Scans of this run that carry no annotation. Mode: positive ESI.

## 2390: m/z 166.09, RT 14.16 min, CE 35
  peak_mz       int
   120.05       100
   124.10         4
   125.12         3
   145.23         3
   148.15         4
   149.11        18

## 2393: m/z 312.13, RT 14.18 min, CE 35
  peak_mz       int
   231.19         4
   248.95       100
   293.15         7
   294.77        24

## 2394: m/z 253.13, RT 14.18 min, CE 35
  peak_mz       int
    85.93         2
    91.06         4
   111.98        59
   120.04         6
   128.16         5
   149.29         7
   150.13       100
   163.05         3
   175.10         4
   192.16        15
   193.12        47
   194.13         6
   195.16         3
   207.11         2
   209.23         8
   210.21         4
   211.22         8
   217.21         3
   218.13         2
   224.25         4
   225.30         5
   235.16        51
   236.13        72
   243.98         6

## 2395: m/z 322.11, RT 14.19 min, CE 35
  peak_mz       int
   124.94         2
   143.09        11
   250.86         4
   268.97         4
   287.02        10
   304.88       100

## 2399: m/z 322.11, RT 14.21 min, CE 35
  peak_mz       int
   124.98         2
   143.14        13
   250.84         5
   268.93         5
   286.93        15
   304.32        12
   304.95       100
   305.92         4

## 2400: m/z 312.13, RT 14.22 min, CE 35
  peak_mz       int
   231.16         5
   248.98       100
   293.19         2
   294.72        28

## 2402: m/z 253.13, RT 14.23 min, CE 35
  peak_mz       int
    86.11         4
    91.01        10
   112.01        61
   120.13         3
   128.13         5
   144.94         2
   150.02       100
   163.04         6
   175.08         7
   181.12         3
   182.10         5
   192.25        16
   193.12        49
   194.14        10
   195.16         5
   196.20         3
   197.22         3
   207.00         5
   209.31         8
   210.27         6
   211.17         9
   217.26         2
   223.12         3
   224.29         7
   225.12         8
   235.15        63
   236.10        81
   243.95         6
   244.69         3

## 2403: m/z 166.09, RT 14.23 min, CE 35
  peak_mz       int
   120.07       100
   124.06         4
   125.01         2
   148.11         3
   149.02        47

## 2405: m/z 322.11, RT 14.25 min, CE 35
  peak_mz       int
   125.09         3
   143.01        12
   250.88         5
   268.94         4
   286.93        14
   303.59         2
   304.93       100
   306.05         4

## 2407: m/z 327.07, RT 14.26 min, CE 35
  peak_mz       int
   103.07        17
   131.31         3
   143.08         9
   147.02        58
   164.39         5
   165.09       100
   185.03        83
   200.98         7
   203.13        18
   204.10         4
   213.24         5
   214.07         4
   223.17        18
   241.19         4
   242.24         4
   251.05         4
   259.17        12
   264.05         9
   265.09         7
   265.91         3
   267.22         6
   271.41         4
   280.51         5
   281.19         8
   282.08         4
   283.13        43
   284.28        22
   288.97         3
   289.81         3
   291.41         7
   297.46         4
   299.22         4
   308.20        27
   309.17        43
   310.25        10
   318.15        14

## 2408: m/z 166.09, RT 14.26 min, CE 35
  peak_mz       int
   120.05       100
   124.04         4
   125.09         2
   148.26         4
   149.07        40

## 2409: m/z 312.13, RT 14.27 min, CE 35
  peak_mz       int
   145.01         2
   197.07         2
   231.19         4
   249.00       100
   266.15         3
   270.87         3
   284.23         3
   289.05         2
   293.64         6
   294.26        13
   294.88        18

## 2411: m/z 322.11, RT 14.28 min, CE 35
  peak_mz       int
   125.02         3
   143.09        12
   250.86         5
   268.96         4
   286.89        12
   304.85       100
   305.87         3

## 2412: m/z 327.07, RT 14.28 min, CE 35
  peak_mz       int
   103.09        22
   143.09         4
   146.97        55
   163.12         2
   165.02       100
   175.26         3
   185.11        83
   186.19         4
   201.05         4
   203.07        10
   221.63         3
   223.03        16
   225.09         3
   233.00         3
   237.19         3
   245.95         4
   251.22         4
   259.11         6
   266.98        12
   269.42         5
   273.27         2
   281.18        10
   282.58         6
   283.28        45
   284.18         8
   285.73         4
   291.22         3
   295.19         3
   296.60         2
   298.85         6
   303.47         5
   308.02        13
   309.10        25
   309.98         6
   317.53        13
   318.28         7

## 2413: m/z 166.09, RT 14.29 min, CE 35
  peak_mz       int
   120.08       100
   124.05         5
   125.11         2
   148.07         3
   149.05        26

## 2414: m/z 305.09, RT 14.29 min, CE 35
  peak_mz       int
   125.03        39
   142.99       100
   158.05         2
   175.13         6
   209.13         2
   245.27         4
   249.58         3
   250.26        14
   250.94        38
   255.29         2
   259.08         3
   260.70         3
   261.36         8
   268.29         8
   268.96        43
   282.14         2
   286.42        25
   287.05        99
   288.02         5
   289.21         2
   295.97         5

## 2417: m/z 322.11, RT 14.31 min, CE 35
  peak_mz       int
   125.01         2
   143.10        13
   250.78         5
   268.93         5
   286.95        12
   304.87       100
   305.92         4

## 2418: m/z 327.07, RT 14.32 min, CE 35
  peak_mz       int
   103.02        21
   142.93         9
   146.99        57
   165.11       100
   185.07        82
   193.20         3
   201.04         4
   203.16         9
   215.26         3
   223.20        17
   228.07         4
   229.28         3
   237.34         3
   240.19         3
   251.23         3
   255.18         3
   258.70         3
   261.55         3
   264.08         3
   264.77         5
   267.07         9
   278.90         4
   280.12         3
   281.23         7
   282.17         3
   283.11        53
   284.15         7
   290.97         7
   295.18         3
   298.22         7
   299.19         3
   308.27        10
   309.15        36
   310.16         8
   312.34         4
   317.51         9

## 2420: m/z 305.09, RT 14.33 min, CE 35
  peak_mz       int
   124.96        30
   142.98        76
   158.12         8
   175.29         2
   250.19         5
   250.87        37
   258.98         4
   261.12        28
   262.37         2
   263.95         3
   268.27         6
   268.96        33
   275.48         2
   276.35         2
   286.91       100
   288.11         3
   295.56         3

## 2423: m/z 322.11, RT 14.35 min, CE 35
  peak_mz       int
   143.05        11
   250.87         4
   269.08         4
   286.94        13
   304.92       100
   306.03         3

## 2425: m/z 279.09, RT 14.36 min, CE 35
  peak_mz       int
   135.12         2
   138.16         3
   163.15         4
   167.09         3
   183.07         3
   195.08        14
   233.21         5
   251.18       100
   261.16        16
   262.21         2

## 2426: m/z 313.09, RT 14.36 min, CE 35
  peak_mz       int
   203.12       100
   295.19         2

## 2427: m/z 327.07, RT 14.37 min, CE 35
  peak_mz       int
   103.01        18
   143.05        11
   146.91        68
   164.10         8
   165.10       100
   185.12        84
   203.11        14
   204.16         8
   213.15        11
   223.15        28
   224.98        16
   228.48         8
   251.09        11
   259.18         8
   263.12         9
   267.09        18
   270.96         8
   271.89        10
   277.25         8
   281.18        52
   282.42        17
   283.17        64
   284.15        19
   286.02        14
   291.18        26
   296.72        10
   298.40         9
   299.26        11
   304.01        17
   308.42        25
   309.14        99
   310.20        18
   311.50        10
   314.51         8
   317.48        31
   318.37        16

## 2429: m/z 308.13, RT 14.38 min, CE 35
  peak_mz       int
   111.00        84
   144.02         4
   145.05         2
   163.02         3
   237.09         5
   255.04       100
   261.14         2
   272.95        81
   289.23         4
   290.76        14

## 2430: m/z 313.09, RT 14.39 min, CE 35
  peak_mz       int
   203.06       100
   295.16         3

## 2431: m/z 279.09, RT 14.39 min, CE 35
  peak_mz       int
   135.04         2
   138.11         3
   163.17         4
   167.12         4
   183.16         3
   195.01        14
   233.09         5
   251.16       100
   261.10        18
   262.18         2

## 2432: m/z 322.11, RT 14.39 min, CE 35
  peak_mz       int
   124.96         2
   143.10         9
   250.94         4
   269.09         3
   286.89        13
   304.87       100

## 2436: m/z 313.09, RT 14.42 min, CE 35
  peak_mz       int
   203.10       100
   295.05         3

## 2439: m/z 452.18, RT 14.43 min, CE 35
  peak_mz       int
   141.05         5
   144.98         3
   163.10         3
   177.12         7
   181.07         4
   189.17         3
   199.11         3
   207.18        29
   217.06         4
   219.12         9
   231.12        12
   235.07         4
   237.07        61
   241.04         5
   249.12        14
   255.07        21
   259.06        13
   267.07       100
   272.99        39
   276.11         2
   277.14         6
   285.03         3
   294.86        25
   302.85        62
   305.15         7
   309.18         3
   319.96         8
   321.09         2
   338.63         3
   363.14         2
   381.23         5
   399.09         6
   433.16         3
   434.12        13
   434.99         4
   442.48         3

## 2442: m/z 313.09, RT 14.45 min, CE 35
  peak_mz       int
   203.11       100
   295.26         4

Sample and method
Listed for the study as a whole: Medicago truncatula, blank sample
Acquired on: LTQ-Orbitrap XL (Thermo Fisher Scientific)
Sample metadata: cultivar: Jemalong A17; treatment: 34S-labeled; organism: Medicago truncatula; tissue: shoot
Study: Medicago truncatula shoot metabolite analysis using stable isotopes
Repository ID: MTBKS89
